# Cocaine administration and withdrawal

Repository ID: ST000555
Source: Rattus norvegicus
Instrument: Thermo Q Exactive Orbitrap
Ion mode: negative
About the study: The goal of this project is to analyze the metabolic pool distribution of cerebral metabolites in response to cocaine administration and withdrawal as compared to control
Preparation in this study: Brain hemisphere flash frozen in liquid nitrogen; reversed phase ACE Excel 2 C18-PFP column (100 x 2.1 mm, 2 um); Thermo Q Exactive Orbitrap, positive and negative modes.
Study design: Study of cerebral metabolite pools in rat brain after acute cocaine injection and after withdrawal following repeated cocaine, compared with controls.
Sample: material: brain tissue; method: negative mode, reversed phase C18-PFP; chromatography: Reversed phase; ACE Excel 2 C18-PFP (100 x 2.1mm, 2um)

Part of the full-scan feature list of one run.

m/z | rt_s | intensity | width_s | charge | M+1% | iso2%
958.2 | 340 | 2.9e4 | 3 | - | - | -
543.9 | 340 | 2.7e4 | 2 | - | - | -
890.2 | 340 | 2.4e4 | 16 | - | - | -
899.1 | 340 | 1.5e4 | 3 | - | - | -
978.8 | 340 | 1.4e4 | 3 | - | - | -
784.7 | 340 | 1.3e4 | 2 | - | - | -
897.3 | 340 | 1.1e4 | 6 | - | - | -
986.0 | 340 | 1.1e4 | 8 | - | - | -
500.2 | 340 | 1.1e4 | 2 | - | - | -
700.7 | 340 | 1.0e4 | 4 | - | - | -
677.3 | 340 | 9.2e3 | 2 | - | - | -
250.4 | 340 | 8.7e3 | 3 | - | - | -
838.6 | 340 | 8.1e3 | 3 | - | - | -
380.8 | 340 | 4.3e4 | 2 | - | - | -
349.1 | 340 | 3.7e4 | 2 | 1 | 21 | -
833.8 | 340 | 2.1e4 | 5 | - | - | -
619.3 | 340 | 1.9e4 | 6 | - | - | -
271.2 | 340 | 1.7e4 | 2 | - | - | -
993.1 | 340 | 1.7e4 | 5 | - | - | -
606.4 | 340 | 1.3e4 | 2 | - | - | -
845.1 | 340 | 1.2e4 | 6 | - | - | -
747.7 | 340 | 9.6e3 | 2 | - | - | -
943.1 | 340 | 8.0e3 | 7 | - | - | -
681.3 | 340 | 7.9e3 | 6 | - | - | -
920.1 | 340 | 7.4e3 | 4 | - | - | -
598.4 | 340 | 6.6e3 | 6 | - | - | -
728.7 | 340 | 6.4e3 | 4 | - | - | -
796.3 | 340 | 3.6e4 | 3 | - | - | -
971.3 | 340 | 3.0e4 | 2 | 1 | 52 | -
510.6 | 340 | 1.5e4 | 8 | - | - | -
348.5 | 340 | 1.5e4 | 4 | - | - | -
667.7 | 340 | 1.4e4 | 4 | - | - | -
970.9 | 340 | 1.4e4 | 3 | - | - | -
532.5 | 340 | 1.2e4 | 4 | - | - | -
967.5 | 340 | 1.2e4 | 6 | 1 | 83 | -
643.2 | 340 | 9.5e3 | 4 | - | - | -
706.6 | 340 | 8.2e3 | 7 | - | - | -
686.3 | 341 | 3.5e4 | 5 | - | - | -
931.3 | 341 | 1.3e4 | 6 | - | - | -
638.3 | 341 | 1.2e4 | 4 | - | - | -
736.5 | 341 | 1.2e4 | 6 | 1 | 60 | -
712.3 | 341 | 9.9e3 | 2 | - | - | -
379.4 | 341 | 9.6e3 | 3 | - | - | -
512.5 | 341 | 8.5e3 | 2 | - | - | -
705.5 | 341 | 8.1e3 | 5 | - | - | -
264.3 | 341 | 7.4e3 | 5 | - | - | -
805.4 | 341 | 6.6e3 | 6 | - | - | -
538.2 | 341 | 4.5e4 | 2 | - | - | -
637.7 | 341 | 4.0e4 | 2 | 1 | 38 | -
407.3 | 341 | 2.6e4 | 3 | - | - | -
528.4 | 341 | 2.5e4 | 2 | - | - | -
575.9 | 341 | 2.4e4 | 7 | 1 | 40 | -
994.0 | 341 | 2.2e4 | 4 | - | - | -
945.3 | 341 | 2.2e4 | 2 | 1 | 81 | -
904.9 | 341 | 1.7e4 | 4 | - | - | -
352.9 | 341 | 1.3e4 | 5 | - | - | -
984.8 | 341 | 1.2e4 | 3 | - | - | -
145.0 | 341 | 1.0e4 | 2 | - | - | -
996.3 | 341 | 8.2e3 | 2 | - | - | -
721.6 | 341 | 7.3e3 | 3 | - | - | -
939.4 | 341 | 6.5e3 | 9 | - | - | -
659.8 | 342 | 3.8e4 | 5 | - | - | -
902.1 | 342 | 3.4e4 | 5 | - | - | -
535.8 | 342 | 3.0e4 | 3 | - | - | -
531.5 | 342 | 2.6e4 | 2 | - | - | -
690.6 | 342 | 1.9e4 | 8 | - | - | -
930.0 | 342 | 1.3e4 | 2 | - | - | -
513.2 | 342 | 1.2e4 | 6 | - | - | -
953.5 | 342 | 1.2e4 | 4 | - | - | -
844.4 | 342 | 1.2e4 | 10 | - | - | -
914.3 | 342 | 1.2e4 | 8 | - | - | -
764.1 | 342 | 1.0e4 | 4 | 1 | 51 | -
906.5 | 342 | 9.3e3 | 3 | - | - | -
558.0 | 342 | 8.7e3 | 2 | - | - | -
340.4 | 342 | 8.1e3 | 5 | - | - | -
665.6 | 342 | 7.7e3 | 7 | - | - | -
990.0 | 342 | 7.5e3 | 3 | - | - | -
511.6 | 342 | 6.9e3 | 4 | - | - | -
802.3 | 342 | 6.8e3 | 3 | 1 | 55 | -
822.7 | 342 | 6.5e3 | 6 | - | - | -
490.5 | 342 | 6.4e3 | 3 | - | - | -
334.5 | 342 | 3.6e4 | 2 | - | - | -
773.0 | 342 | 2.2e4 | 5 | - | - | -
774.6 | 342 | 1.5e4 | 4 | - | - | -
881.5 | 342 | 1.2e4 | 2 | - | - | -
601.6 | 342 | 1.2e4 | 3 | - | - | -
785.5 | 342 | 9.9e3 | 2 | - | - | -
892.4 | 342 | 7.7e3 | 6 | - | - | -
443.2 | 342 | 7.2e3 | 3 | - | - | -
955.7 | 342 | 7.1e3 | 6 | - | - | -
647.7 | 342 | 1.9e4 | 6 | - | - | -
899.5 | 342 | 1.7e4 | 3 | - | - | -
807.1 | 342 | 1.7e4 | 2 | - | - | -
878.2 | 342 | 1.2e4 | 5 | 1 | 57 | -
557.3 | 342 | 1.1e4 | 3 | - | - | -
498.5 | 342 | 9.2e3 | 3 | - | - | -
924.2 | 342 | 8.8e3 | 4 | - | - | -
944.2 | 342 | 7.9e3 | 4 | - | - | -
801.7 | 342 | 6.8e3 | 2 | - | - | -
919.5 | 342 | 6.5e3 | 3 | - | - | -
